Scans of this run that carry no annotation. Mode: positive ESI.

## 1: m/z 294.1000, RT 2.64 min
peak 132.0912 17
peak 133.0815 10
peak 160.0804 100
peak 161.0599 81
peak 247.1075 6
peak 248.1347 11

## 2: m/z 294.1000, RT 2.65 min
peak 132.0979 17
peak 133.0904 7
peak 160.0403 100
peak 161.0804 57
peak 247.1465 7
peak 248.1590 9

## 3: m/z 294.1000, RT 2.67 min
peak 132.0706 17
peak 133.0714 8
peak 160.0521 100
peak 161.0435 67
peak 247.1252 6
peak 248.0888 11

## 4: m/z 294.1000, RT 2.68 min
peak 132.0765 18
peak 133.0759 9
peak 160.0395 100
peak 161.0470 65
peak 247.1482 6
peak 248.1428 10

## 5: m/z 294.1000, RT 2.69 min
peak 132.0697 17
peak 133.0731 7
peak 160.0696 100
peak 161.0482 60
peak 247.1132 7
peak 248.1155 8

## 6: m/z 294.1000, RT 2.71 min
peak 132.1206 17
peak 133.1115 9
peak 160.1080 100
peak 161.0592 66
peak 247.1444 6
peak 248.1150 10

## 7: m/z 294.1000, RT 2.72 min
peak 132.0754 18
peak 133.0653 8
peak 160.0070 100
peak 161.0489 57
peak 247.1296 8
peak 248.1171 7

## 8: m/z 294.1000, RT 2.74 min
peak 132.0948 18
peak 133.1243 8
peak 160.0963 100
peak 161.0709 64
peak 247.1298 8
peak 248.1552 9

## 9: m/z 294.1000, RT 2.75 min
peak 132.0951 19
peak 133.1147 11
peak 160.0759 100
peak 161.0594 77
peak 247.1504 6
peak 248.1510 12

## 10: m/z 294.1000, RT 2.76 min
peak 132.1074 16
peak 133.0997 11
peak 160.0639 100
peak 161.0775 75
peak 247.1529 6
peak 248.1802 13

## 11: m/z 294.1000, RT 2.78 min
peak 132.0778 17
peak 133.0849 10
peak 160.0660 100
peak 161.0235 76
peak 247.1108 6
peak 248.1064 10

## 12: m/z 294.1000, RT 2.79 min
peak 132.1265 17
peak 133.1058 9
peak 160.1084 100
peak 161.0670 73
peak 247.1437 6
peak 248.1470 11

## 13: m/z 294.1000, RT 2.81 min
peak 132.0941 18
peak 133.0994 10
peak 160.0930 100
peak 161.0641 76
peak 247.1276 8
peak 248.1297 12

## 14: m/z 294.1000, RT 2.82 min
peak 132.0980 19
peak 133.1073 10
peak 160.0956 100
peak 161.0847 70
peak 247.1378 7
peak 248.1638 10

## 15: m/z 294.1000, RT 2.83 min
peak 132.1203 18
peak 133.0956 11
peak 160.0579 100
peak 161.0536 72
peak 247.1798 6
peak 248.1365 12

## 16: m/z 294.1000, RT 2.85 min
peak 132.1187 18
peak 133.0960 9
peak 160.0813 100
peak 161.0663 76
peak 247.1572 6
peak 248.1102 12

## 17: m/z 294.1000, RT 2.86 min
peak 132.1095 18
peak 133.0988 9
peak 160.0786 100
peak 161.0676 62
peak 247.1293 6
peak 248.1473 9

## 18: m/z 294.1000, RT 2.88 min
peak 132.1033 18
peak 133.1055 7
peak 160.0876 100
peak 161.0475 57
peak 247.1284 7
peak 248.1432 8

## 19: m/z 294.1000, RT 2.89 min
peak 132.0839 17
peak 133.0795 11
peak 160.0875 100
peak 161.0455 76
peak 247.1366 6
peak 248.1448 11

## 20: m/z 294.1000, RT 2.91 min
peak 132.0974 18
peak 133.1090 7
peak 160.1050 100
peak 161.0710 60
peak 247.1364 6
peak 248.1547 9

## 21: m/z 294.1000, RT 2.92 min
peak 132.1237 18
peak 133.0815 6
peak 160.0981 100
peak 161.0638 52
peak 247.1537 8
peak 248.1350 8

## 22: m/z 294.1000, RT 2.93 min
peak 132.1114 18
peak 133.1045 9
peak 160.1194 100
peak 161.0831 63
peak 247.1347 8
peak 248.1343 10

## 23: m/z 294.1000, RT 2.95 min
peak 132.1216 17
peak 133.1315 8
peak 160.0862 100
peak 161.0750 60
peak 247.1725 8
peak 248.1216 10

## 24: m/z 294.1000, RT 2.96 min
peak 132.1203 17
peak 133.1043 7
peak 160.0661 100
peak 161.0942 62
peak 247.1126 6
peak 248.1718 10

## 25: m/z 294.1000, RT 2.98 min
peak 132.0913 17
peak 133.0754 9
peak 160.1047 100
peak 161.0594 69
peak 247.1535 7
peak 248.1511 11

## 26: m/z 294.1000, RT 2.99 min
peak 132.0617 19
peak 133.0599 10
peak 160.0598 100
peak 161.0312 79
peak 247.0850 6
peak 248.1289 12

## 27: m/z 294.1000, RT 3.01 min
peak 132.0940 17
peak 133.1073 8
peak 160.1046 100
peak 161.0779 64
peak 247.1890 6
peak 248.1666 10

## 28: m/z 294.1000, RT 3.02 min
peak 132.1167 17
peak 133.1129 7
peak 160.1048 100
peak 161.0712 54
peak 247.1710 7
peak 248.1624 8

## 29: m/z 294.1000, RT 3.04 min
peak 132.0962 18
peak 133.0837 11
peak 160.0660 100
peak 161.0386 82
peak 247.1010 6
peak 248.1232 12

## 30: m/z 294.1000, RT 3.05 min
peak 132.0732 17
peak 133.0937 9
peak 160.1093 100
peak 161.0573 69
peak 247.1097 6
peak 248.0914 10

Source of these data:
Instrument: LTQ Orbitrap Velos (Thermo Scientific)
Run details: run type: pooled QC
Project: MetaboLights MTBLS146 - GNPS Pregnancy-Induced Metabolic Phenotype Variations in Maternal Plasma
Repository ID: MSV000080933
